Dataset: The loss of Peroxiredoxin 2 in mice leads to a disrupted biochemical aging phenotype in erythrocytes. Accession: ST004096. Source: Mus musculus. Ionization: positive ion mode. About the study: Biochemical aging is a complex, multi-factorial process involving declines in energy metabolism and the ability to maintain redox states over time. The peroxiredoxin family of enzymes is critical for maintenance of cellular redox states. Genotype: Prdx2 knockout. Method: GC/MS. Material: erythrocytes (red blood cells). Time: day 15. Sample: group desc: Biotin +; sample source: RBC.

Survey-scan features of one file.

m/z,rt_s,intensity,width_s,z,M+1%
96.2,243,6.3e4,1,-,-
194.1,243,5.9e4,3,-,-
146.1,243,9.7e4,3,-,-
193.1,243,9.6e4,8,-,-
248.1,243,2.0e5,1,-,-
87.2,243,6.9e4,2,-,-
249.1,243,6.8e4,2,-,-
190.2,244,1.0e5,3,-,-
268.1,244,9.4e4,2,-,-
76.0,244,2.3e5,2,-,-
316.1,244,2.1e5,1,1,21
137.0,244,1.7e5,1,1,18
143.9,244,1.7e5,2,-,-
220.3,244,1.6e5,1,-,-
70.1,244,1.6e5,2,-,-
260.4,244,1.5e5,1,-,-
130.2,244,1.5e5,1,-,-
178.1,244,1.4e5,1,-,-
223.1,244,1.4e5,1,-,-
87.1,244,1.3e5,3,-,-
86.1,244,1.1e5,4,-,-
121.1,244,1.1e5,1,-,-
122.0,244,9.4e4,1,-,-
143.2,244,9.3e4,2,-,-
128.9,244,7.7e4,2,-,-
68.1,244,7.2e4,2,-,-
142.1,244,7.1e4,2,-,-
177.1,244,6.9e4,2,-,-
133.9,244,6.4e4,1,-,-
85.1,244,6.2e4,2,-,-
132.1,245,2.6e5,1,-,-
58.1,245,2.3e5,2,-,-
222.2,245,2.2e5,1,-,-
265.1,245,2.2e5,1,-,-
135.1,245,2.1e5,1,-,-
208.1,245,1.8e5,3,-,-
144.7,245,1.8e5,2,-,-
57.1,245,1.5e5,1,-,-
209.1,245,1.5e5,1,1,18
103.1,245,1.3e5,1,-,-
160.2,245,1.1e5,1,-,-
205.2,245,1.1e5,2,-,-
189.2,245,1.0e5,2,-,-
105.0,245,1.0e5,1,1,16
250.3,245,9.5e4,1,-,-
118.1,245,9.1e4,1,-,-
157.1,245,9.0e4,1,-,-
155.2,245,8.5e4,1,-,-
196.2,245,8.1e4,1,-,-
158.8,245,7.6e4,2,-,-
66.1,245,7.2e4,2,-,-
63.1,245,7.0e4,2,-,-
55.1,245,6.4e4,2,-,-
89.0,245,6.3e4,1,-,-
104.1,245,6.0e4,2,-,-
60.3,245,5.9e4,2,-,-
159.5,245,5.7e4,1,-,-
116.1,245,7.5e4,3,-,-
219.4,245,6.5e4,1,-,-
165.1,245,6.3e4,1,-,-
206.5,245,1.4e5,1,-,-
102.8,245,8.7e4,2,-,-
81.0,246,9.7e4,1,-,-
190.8,246,9.0e4,2,-,-
56.1,247,1.6e5,2,-,-
110.2,247,1.2e5,2,1,12
124.9,247,1.1e5,1,-,-
95.7,247,6.7e4,3,-,-
55.1,247,6.3e4,2,-,-
125.3,247,9.6e4,1,-,-
187.5,247,8.9e4,2,-,-
78.3,247,6.0e4,2,-,-
68.0,247,5.8e4,2,-,-
96.3,247,7.5e4,2,-,-
59.2,248,1.3e5,2,-,-
115.0,248,6.6e4,2,-,-
295.2,249,1.4e5,1,-,-
57.2,249,6.2e4,2,-,-
206.1,249,1.5e5,2,-,-
96.1,249,7.8e4,2,-,-
206.5,250,1.7e5,2,-,-
146.2,250,1.0e5,2,-,-
193.2,251,1.2e5,3,-,-
149.1,251,7.7e4,1,-,-
169.9,251,6.9e4,2,-,-
205.3,251,7.7e4,2,-,-
318.0,251,2.0e5,1,1,12
225.2,251,9.5e4,2,-,-
189.4,251,5.7e4,3,-,-
145.0,252,6.2e4,2,-,-
120.1,252,1.3e5,1,-,-
283.1,252,6.8e4,1,-,-
115.0,253,1.3e5,1,-,-
66.1,253,1.1e5,2,-,-
100.0,253,9.6e4,3,-,-
174.1,253,9.3e4,1,1,18
85.1,253,7.6e4,2,-,-
187.3,253,7.4e4,3,-,-
170.0,253,7.2e4,1,-,-
282.9,253,5.8e4,2,-,-
58.1,253,1.7e5,1,-,-
229.1,253,8.3e4,1,-,-
265.1,253,6.9e4,1,-,-
115.3,253,6.4e4,2,-,-
96.2,253,6.0e4,3,-,-
131.0,253,1.1e5,3,-,-
119.4,254,8.7e4,1,-,-
172.2,254,7.5e4,2,-,-
72.1,254,2.2e5,3,-,-
192.3,254,1.6e5,2,-,-
170.1,254,9.2e4,2,-,-
192.9,257,7.3e4,4,-,-
151.2,257,7.5e4,2,1,13
78.0,257,9.6e4,2,-,-
84.2,257,7.5e4,2,-,-
57.1,258,1.8e5,1,-,-
206.4,258,1.9e5,2,-,-
146.0,258,7.4e4,3,-,-
209.1,258,1.4e5,3,1,11
204.7,258,7.5e4,1,-,-
295.2,259,7.8e4,1,-,-
173.4,260,2.2e5,2,-,-
70.1,260,2.0e5,1,-,-
56.1,260,1.6e5,1,-,-
128.1,260,9.1e4,2,-,-
68.3,260,5.9e4,4,-,-
129.0,260,1.7e5,1,-,-
86.1,260,1.5e5,2,-,-
77.9,260,9.0e4,1,-,-
84.8,260,6.4e4,2,-,-
143.9,260,5.8e4,3,-,-
76.1,261,2.1e5,3,-,-
151.1,261,9.6e4,3,-,-
69.0,261,1.6e5,7,-,-
193.2,261,1.4e5,2,-,-
132.1,261,1.2e5,3,-,-
103.1,261,1.1e5,1,-,-
120.1,261,9.0e4,2,-,-
52.2,261,8.8e4,2,-,-
114.2,261,6.6e4,2,-,-
58.1,261,2.3e5,1,-,-
115.0,261,2.3e5,1,-,-
66.9,261,2.2e5,1,-,-
101.0,261,2.2e5,1,-,-
87.1,261,2.1e5,1,-,-
61.1,261,2.0e5,1,-,-
57.1,261,1.8e5,1,-,-
102.0,261,1.4e5,1,-,-
144.3,261,1.0e5,1,-,-
60.0,261,8.7e4,2,-,-
65.3,261,7.4e4,2,-,-
89.0,261,7.0e4,1,-,-
50.9,261,6.2e4,1,-,-
206.2,262,8.1e4,3,-,-
102.7,262,7.6e4,1,-,-
51.4,262,6.4e4,2,-,-
205.8,262,6.3e4,2,-,-
205.1,262,5.7e4,2,-,-
78.1,263,7.9e4,1,-,-
190.1,263,6.4e4,3,-,-
206.6,264,1.2e5,1,-,-
96.2,264,5.9e4,3,-,-
71.6,265,1.2e5,2,-,-
133.1,265,1.0e5,8,-,-
220.3,265,9.1e4,1,-,-
205.3,265,7.2e4,1,-,-
104.8,265,6.6e4,3,-,-
194.2,266,6.2e4,3,-,-
187.4,267,7.7e4,2,-,-
117.0,267,7.3e4,1,-,-
151.0,267,7.6e4,2,-,-
56.1,267,1.5e5,2,-,-
146.3,267,1.4e5,2,-,-
149.1,267,1.2e5,2,-,-
131.3,267,8.0e4,2,-,-
177.2,267,7.2e4,2,-,-
148.1,268,2.3e5,2,-,-
206.5,268,1.8e5,2,-,-
272.1,268,1.5e5,2,-,-
318.2,268,1.2e5,2,-,-
189.2,268,9.0e4,2,-,-
86.0,268,8.7e4,2,-,-
99.9,268,1.1e5,3,-,-
209.1,268,1.1e5,6,-,-
242.1,268,1.1e5,2,1,26
66.1,268,1.0e5,2,-,-
71.2,268,9.4e4,2,-,-
87.1,268,7.2e4,1,-,-
226.2,268,8.6e4,2,-,-
65.8,268,5.9e4,3,-,-
118.1,269,1.3e5,1,-,-
59.1,270,1.1e5,3,-,-
117.2,270,7.5e4,1,-,-
116.1,270,6.9e4,2,-,-
102.0,270,8.7e4,1,-,-
132.1,270,7.2e4,2,-,-
119.2,270,6.0e4,2,-,-
280.6,270,5.7e4,2,-,-
76.4,270,1.3e5,2,-,-
96.0,270,7.1e4,2,-,-
190.9,271,8.2e4,1,-,-
205.1,271,7.7e4,2,-,-
267.1,271,6.2e4,1,-,-
190.1,272,6.8e4,2,-,-
192.9,273,5.7e4,3,-,-
206.5,274,9.4e4,1,-,-
55.1,275,5.8e4,3,-,-
100.2,275,7.9e4,2,-,-
194.2,275,6.8e4,2,-,-
281.1,276,1.5e5,2,-,-
70.0,276,7.9e4,2,-,-
282.1,276,6.7e4,2,-,-
116.3,276,6.1e4,3,-,-
145.5,276,1.5e5,1,-,-
131.1,276,1.4e5,1,-,-
189.1,276,9.5e4,2,-,-
71.0,276,6.2e4,2,-,-
68.3,276,6.1e4,1,-,-
144.3,276,5.9e4,2,-,-
145.9,276,2.5e5,1,-,-
66.1,276,2.2e5,1,-,-
133.0,276,1.6e5,1,1,17
150.1,276,8.2e4,1,-,-
87.2,276,7.7e4,2,-,-
67.0,276,6.9e4,2,-,-
115.0,276,6.5e4,2,-,-
132.1,276,6.4e4,1,-,-
144.9,276,5.9e4,1,-,-
71.9,277,2.2e5,1,-,-
59.1,277,1.4e5,1,1,11
206.5,277,1.0e5,2,-,-
96.0,277,6.7e4,2,-,-
57.1,277,6.5e4,2,-,-
102.1,277,5.7e4,3,-,-
132.6,278,6.6e4,1,-,-
119.4,278,6.1e4,2,-,-
163.0,278,8.2e4,1,-,-
99.9,279,8.4e4,2,-,-
163.3,279,5.8e4,2,-,-
187.7,280,9.1e4,3,-,-
116.1,281,1.5e5,2,-,-
148.0,281,8.8e4,2,-,-
101.1,281,2.4e5,1,-,-
103.0,281,1.3e5,1,-,-
61.1,281,1.1e5,1,-,-
60.1,281,9.4e4,1,-,-
202.5,281,6.9e4,2,-,-
102.1,281,6.6e4,2,-,-
142.0,282,1.0e5,2,-,-
97.3,283,8.7e4,2,-,-
131.1,283,2.4e5,1,-,-
107.0,283,1.8e5,1,-,-
68.3,283,1.8e5,2,-,-
149.1,283,1.8e5,2,-,-
97.0,283,1.6e5,1,-,-
145.2,283,1.6e5,2,-,-
50.4,283,1.5e5,1,-,-
81.0,283,1.5e5,1,-,-
195.1,283,1.3e5,2,-,-
269.2,283,1.3e5,1,-,-
62.2,283,1.2e5,1,-,-
206.3,283,1.1e5,3,-,-
135.1,283,9.7e4,2,-,-
267.0,283,8.9e4,3,-,-
112.2,283,8.7e4,1,-,-
144.1,283,8.5e4,2,-,-
241.2,283,8.4e4,1,-,-
185.1,283,8.4e4,1,-,-
101.0,283,7.7e4,1,-,-
132.2,283,7.4e4,2,-,-
61.0,283,6.8e4,2,-,-
65.2,283,6.7e4,1,-,-
51.0,283,6.4e4,2,-,-
104.9,283,6.1e4,2,-,-
98.1,283,5.7e4,2,-,-
99.1,284,2.5e5,1,-,-
68.1,284,1.9e5,2,-,-
119.2,284,1.5e5,2,-,-
104.1,284,1.1e5,2,-,-
125.8,284,1.1e5,2,-,-
53.1,284,9.7e4,2,-,-
194.2,284,8.3e4,2,-,-
240.8,284,7.9e4,2,-,-
64.0,284,6.6e4,1,-,-
118.9,284,1.2e5,2,-,-
91.1,284,6.3e4,2,-,-
114.2,284,1.4e5,1,-,-
103.2,284,7.6e4,3,-,-
146.1,285,1.7e5,2,-,-
133.1,285,1.3e5,2,-,-
191.2,285,1.2e5,3,-,-
218.2,285,1.1e5,1,-,-
66.1,285,9.4e4,2,-,-
189.3,285,7.3e4,3,-,-
101.3,285,7.3e4,1,-,-
94.4,285,7.0e4,2,-,-
102.1,286,8.9e4,2,-,-
193.2,286,7.1e4,1,-,-
169.2,286,6.7e4,1,-,-
96.2,286,2.4e5,1,-,-
68.0,286,2.1e5,1,-,-
169.7,287,1.9e5,2,-,-
148.8,288,7.8e4,2,-,-
146.0,288,5.9e4,4,-,-
119.7,288,5.7e4,2,-,-
188.3,288,8.7e4,2,-,-
267.0,288,7.8e4,2,-,-
191.1,289,1.2e5,3,-,-
206.0,289,9.1e4,1,-,-
355.2,290,1.0e5,2,-,-
267.3,290,1.0e5,2,-,-
146.6,290,1.6e5,2,-,-
206.5,291,8.6e4,3,-,-
90.8,291,9.5e4,2,-,-
80.2,291,8.9e4,1,-,-
60.1,291,8.2e4,1,-,-
131.1,291,7.4e4,1,-,-
132.7,291,6.4e4,2,-,-
96.5,291,6.1e4,2,-,-
54.1,291,2.5e5,1,-,-
61.1,291,2.4e5,1,1,7
91.2,291,2.0e5,1,1,10
89.1,291,1.9e5,1,-,-
76.0,291,1.9e5,1,-,-
57.1,291,1.2e5,1,-,-
79.1,291,1.0e5,1,-,-
107.0,291,8.9e4,1,-,-
52.1,291,7.1e4,1,-,-
53.2,291,6.6e4,2,-,-
66.4,291,1.8e5,1,-,-
154.3,291,1.6e5,1,-,-
169.2,292,1.3e5,1,-,-
209.3,292,1.0e5,2,-,-
170.1,292,8.1e4,1,-,-
266.6,292,6.2e4,2,-,-
142.3,293,1.8e5,2,-,-
203.4,293,1.5e5,1,-,-
189.1,293,1.2e5,1,-,-
191.3,293,1.1e5,2,-,-
141.1,293,6.6e4,1,-,-
84.5,293,6.0e4,2,-,-
56.1,293,2.4e5,1,-,-
101.1,293,1.8e5,1,-,-
86.2,293,1.1e5,1,-,-
116.1,293,9.5e4,1,-,-
87.1,293,6.4e4,1,-,-
203.1,293,2.2e5,2,1,22
267.9,293,6.6e4,2,-,-
117.2,293,6.3e4,1,-,-
99.2,293,6.5e4,1,-,-
209.1,294,1.5e5,2,-,-
100.1,294,1.1e5,5,-,-
281.2,295,1.3e5,2,-,-
71.1,295,9.4e4,4,-,-
61.1,295,7.3e4,1,-,-
96.0,295,6.7e4,2,-,-
225.1,295,5.8e4,1,-,-
204.2,295,1.7e5,1,-,-
59.1,295,1.7e5,3,-,-
176.1,295,1.6e5,1,-,-
65.9,295,1.5e5,1,-,-
145.8,295,1.4e5,1,-,-
133.0,295,1.2e5,3,-,-
100.9,295,1.1e5,1,-,-
58.1,295,1.0e5,2,-,-
131.1,295,9.0e4,2,-,-
86.1,295,7.4e4,2,-,-
195.2,295,6.7e4,2,-,-
205.2,295,5.7e4,2,-,-
101.4,295,1.8e5,2,-,-
146.3,295,1.2e5,4,-,-
57.2,295,6.3e4,2,-,-
80.5,295,5.8e4,2,-,-
266.8,296,8.4e4,4,-,-
115.2,296,7.7e4,2,-,-
89.2,296,5.7e4,1,-,-
71.7,296,1.3e5,2,-,-
188.4,297,1.0e5,2,-,-
189.3,297,8.5e4,2,-,-
145.9,297,7.3e4,3,-,-
193.2,297,8.8e4,2,-,-
120.1,297,7.4e4,5,-,-
206.2,298,1.3e5,3,-,-
96.2,298,8.2e4,3,-,-
205.3,298,6.1e4,1,-,-
149.2,299,8.9e4,4,-,-
218.2,299,9.2e4,1,1,26
55.1,300,6.3e4,1,-,-
280.8,300,8.6e4,2,-,-
129.5,300,8.6e4,2,-,-
76.0,300,1.2e5,5,-,-
203.1,300,9.4e4,2,1,19
117.3,300,7.9e4,2,-,-
87.0,300,7.8e4,1,1,10
59.1,301,1.7e5,1,-,-
131.1,301,1.4e5,1,-,-
144.2,301,1.1e5,2,-,-
203.3,301,8.8e4,2,-,-
187.3,301,8.6e4,2,-,-
70.0,301,6.8e4,3,-,-
